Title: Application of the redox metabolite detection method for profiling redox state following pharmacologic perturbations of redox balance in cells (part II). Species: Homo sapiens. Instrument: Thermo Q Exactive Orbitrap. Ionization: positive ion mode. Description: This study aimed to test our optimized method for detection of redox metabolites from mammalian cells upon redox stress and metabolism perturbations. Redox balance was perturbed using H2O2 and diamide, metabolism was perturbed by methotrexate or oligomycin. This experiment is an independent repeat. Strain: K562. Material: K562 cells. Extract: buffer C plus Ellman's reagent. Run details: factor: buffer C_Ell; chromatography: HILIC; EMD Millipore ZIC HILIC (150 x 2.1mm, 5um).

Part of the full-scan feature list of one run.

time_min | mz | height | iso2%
9.01 | 377.202 | 6.0e5 | -
9.01 | 146.165 | 5.4e5 | -
9.01 | 248.035 | 5.2e5 | -
9.01 | 171.055 | 4.2e5 | -
9.01 | 524.119 | 4.1e5 | -
9.01 | 950.596 | 3.8e5 | -
9.01 | 127.039 | 3.3e5 | -
9.01 | 381.145 | 3.0e5 | -
9.01 | 144.065 | 2.8e5 | -
9.01 | 209.077 | 2.7e5 | -
9.01 | 177.127 | 2.4e5 | -
9.01 | 427.160 | 2.3e5 | -
9.01 | 399.144 | 1.9e5 | -
9.01 | 143.003 | 1.3e5 | -
9.04 | 686.097 | 1.0e6 | -
9.04 | 665.164 | 2.8e5 | -
9.04 | 339.264 | 2.5e5 | -
9.04 | 414.005 | 2.3e5 | -
9.04 | 855.938 | 2.1e5 | -
9.04 | 786.598 | 2.1e5 | -
9.04 | 163.133 | 1.5e5 | -
9.04 | 226.180 | 1.1e5 | -
9.08 | 235.634 | 9.9e5 | -
9.08 | 174.040 | 7.6e5 | -
9.08 | 136.062 | 7.4e5 | -
9.08 | 760.582 | 4.8e5 | -
9.08 | 470.260 | 4.2e5 | -
9.08 | 338.341 | 3.8e5 | -
9.08 | 194.084 | 3.6e5 | -
9.08 | 279.101 | 2.7e5 | -
9.08 | 139.123 | 2.6e5 | -
9.08 | 75.100 | 2.4e5 | -
9.08 | 73.901 | 2.2e5 | -
9.08 | 252.997 | 2.1e5 | -
9.08 | 144.982 | 2.0e5 | -
9.08 | 151.096 | 1.6e5 | -
9.08 | 123.040 | 1.4e5 | -
9.08 | 158.096 | 1.0e5 | -
9.11 | 73.789 | 7.9e5 | -
9.11 | 114.091 | 5.1e5 | -
9.11 | 151.048 | 4.5e5 | -
9.11 | 428.036 | 4.5e5 | -
9.11 | 135.102 | 4.4e5 | -
9.11 | 272.171 | 4.2e5 | -
9.11 | 524.057 | 3.9e5 | -
9.11 | 152.032 | 3.4e5 | -
9.11 | 358.164 | 3.2e5 | -
9.11 | 304.161 | 3.1e5 | -
9.11 | 177.123 | 2.8e5 | -
9.15 | 789.129 | 5.8e5 | -
9.15 | 147.095 | 5.1e5 | -
9.15 | 293.145 | 5.0e5 | -
9.15 | 147.055 | 3.9e5 | -
9.15 | 147.321 | 3.5e5 | -
9.15 | 914.143 | 3.3e5 | -
9.15 | 130.064 | 3.0e5 | -
9.15 | 146.834 | 2.8e5 | -
9.15 | 130.038 | 2.7e5 | -
9.15 | 130.253 | 2.7e5 | -
9.15 | 112.023 | 2.1e5 | -
9.19 | 131.047 | 1.0e6 | -
9.19 | 190.107 | 4.3e5 | -
9.19 | 331.002 | 4.3e5 | -
9.19 | 708.129 | 3.8e5 | -
9.19 | 220.081 | 3.5e5 | -
9.19 | 112.039 | 3.5e5 | -
9.19 | 583.115 | 3.0e5 | -
9.19 | 92.016 | 3.0e5 | -
9.19 | 102.074 | 2.8e5 | -
9.19 | 91.771 | 1.5e5 | -
9.22 | 147.029 | 7.6e5 | -
9.22 | 130.010 | 6.0e5 | -
9.22 | 130.089 | 5.5e5 | -
9.22 | 190.118 | 4.9e5 | -
9.22 | 950.821 | 4.9e5 | -
9.22 | 458.100 | 4.4e5 | -
9.22 | 130.058 | 4.3e5 | -
9.22 | 833.143 | 2.9e5 | -
9.22 | 167.048 | 2.7e5 | -
9.22 | 130.033 | 2.7e5 | -
9.22 | 85.052 | 2.1e5 | -
9.26 | 147.084 | 8.6e5 | -
9.26 | 130.056 | 7.3e5 | -
9.26 | 143.048 | 7.0e5 | -
9.26 | 133.054 | 3.2e5 | -
9.26 | 147.088 | 2.9e5 | -
9.26 | 329.193 | 2.7e5 | -
9.26 | 389.177 | 2.6e5 | -
9.29 | 633.118 | 9.9e5 | -
9.29 | 108.011 | 9.6e5 | -
9.29 | 758.132 | 8.1e5 | -
9.29 | 126.027 | 8.0e5 | -
9.29 | 258.075 | 7.7e5 | -
9.29 | 473.119 | 7.4e5 | -
9.29 | 751.093 | 6.9e5 | -
9.29 | 126.017 | 6.7e5 | -
9.29 | 127.020 | 4.6e5 | -
9.29 | 130.090 | 4.3e5 | -
9.29 | 883.146 | 3.8e5 | -
9.29 | 383.089 | 3.5e5 | -
9.29 | 876.106 | 3.4e5 | -
9.29 | 126.028 | 3.1e5 | -
9.29 | 147.096 | 2.5e5 | -
9.29 | 125.984 | 2.4e5 | -
9.29 | 378.046 | 2.4e5 | -
9.29 | 115.039 | 2.3e5 | -
9.29 | 126.059 | 2.1e5 | -
9.29 | 98.024 | 1.6e5 | -
9.33 | 134.058 | 1.0e6 | -
9.33 | 113.023 | 7.7e5 | -
9.33 | 323.144 | 6.4e5 | -
9.33 | 210.061 | 2.4e5 | -
9.33 | 228.232 | 2.2e5 | -
9.33 | 414.006 | 1.6e5 | -
9.33 | 96.016 | 1.4e5 | -
9.33 | 112.087 | 1.3e5 | -
9.36 | 133.055 | 8.4e5 | -
9.36 | 72.044 | 7.9e5 | -
9.36 | 775.072 | 4.3e5 | -
9.36 | 233.077 | 3.7e5 | -
9.36 | 483.109 | 2.5e5 | -
9.36 | 301.186 | 2.4e5 | -
9.36 | 194.117 | 1.9e5 | -
9.36 | 176.103 | 1.8e5 | -
9.36 | 74.060 | 1.5e5 | -
9.36 | 199.169 | 1.3e5 | -
9.36 | 130.090 | 1.1e5 | -
9.40 | 266.086 | 8.1e5 | -
9.40 | 159.029 | 6.9e5 | -
9.40 | 395.024 | 3.7e5 | -
9.40 | 387.035 | 3.7e5 | -
9.40 | 361.171 | 3.5e5 | -
9.40 | 90.058 | 3.3e5 | -
9.40 | 368.082 | 3.3e5 | -
9.40 | 172.060 | 2.4e5 | -
9.40 | 433.331 | 2.2e5 | -
9.40 | 313.143 | 2.1e5 | -
9.40 | 270.054 | 1.9e5 | -
9.40 | 301.114 | 1.9e5 | -
9.40 | 400.028 | 1.7e5 | -
9.40 | 268.102 | 1.4e5 | -
9.40 | 163.133 | 1.4e5 | -
9.40 | 204.134 | 1.2e5 | -
9.44 | 567.050 | 7.6e5 | -
9.44 | 273.018 | 6.2e5 | -
9.44 | 391.018 | 5.4e5 | -
9.44 | 111.008 | 5.4e5 | -
9.44 | 263.087 | 5.3e5 | -
9.44 | 85.028 | 5.1e5 | -
9.44 | 551.073 | 4.9e5 | -
9.44 | 147.072 | 4.8e5 | -
9.44 | 231.097 | 3.6e5 | -
9.44 | 868.365 | 3.6e5 | -
9.44 | 101.060 | 3.5e5 | -
9.44 | 589.282 | 3.5e5 | -
9.44 | 210.087 | 2.6e5 | -
9.44 | 450.104 | 2.4e5 | -
9.44 | 258.054 | 2.2e5 | -
9.44 | 255.016 | 1.9e5 | -
9.44 | 440.103 | 1.8e5 | -
9.44 | 340.000 | 1.7e5 | -
9.44 | 228.111 | 1.7e5 | -
9.44 | 206.066 | 1.5e5 | -
9.44 | 730.109 | 1.2e5 | -
9.44 | 332.924 | 1.1e5 | -
9.47 | 263.073 | 8.4e5 | -
9.47 | 391.193 | 5.8e5 | -
9.47 | 375.040 | 5.8e5 | -
9.47 | 162.076 | 5.6e5 | -
9.47 | 375.053 | 5.5e5 | -
9.47 | 361.057 | 5.1e5 | -
9.47 | 116.071 | 4.8e5 | -
9.47 | 284.028 | 4.5e5 | -
9.47 | 267.097 | 3.9e5 | -
9.47 | 516.033 | 3.8e5 | -
9.47 | 232.042 | 3.5e5 | -
9.47 | 383.038 | 3.5e5 | -
9.47 | 500.055 | 3.4e5 | -
9.47 | 365.105 | 3.4e5 | -
9.47 | 274.103 | 3.4e5 | -
9.47 | 249.184 | 3.3e5 | -
9.47 | 144.982 | 3.1e5 | -
9.47 | 378.083 | 3.0e5 | -
9.47 | 146.165 | 2.8e5 | -
9.47 | 449.051 | 2.7e5 | -
9.47 | 372.045 | 2.7e5 | -
9.47 | 281.061 | 2.5e5 | -
9.47 | 132.102 | 2.3e5 | -
9.47 | 266.123 | 2.1e5 | -
9.47 | 144.066 | 1.9e5 | -
9.47 | 139.123 | 1.8e5 | -
9.47 | 360.149 | 1.8e5 | -
9.47 | 226.180 | 1.5e5 | -
9.47 | 101.017 | 1.5e5 | -
9.47 | 97.028 | 1.4e5 | -
9.47 | 114.055 | 1.3e5 | -
9.47 | 83.271 | 1.3e5 | -
9.47 | 208.169 | 1.1e5 | -
9.47 | 252.997 | 1.1e5 | -
9.51 | 371.041 | 4.4e5 | -
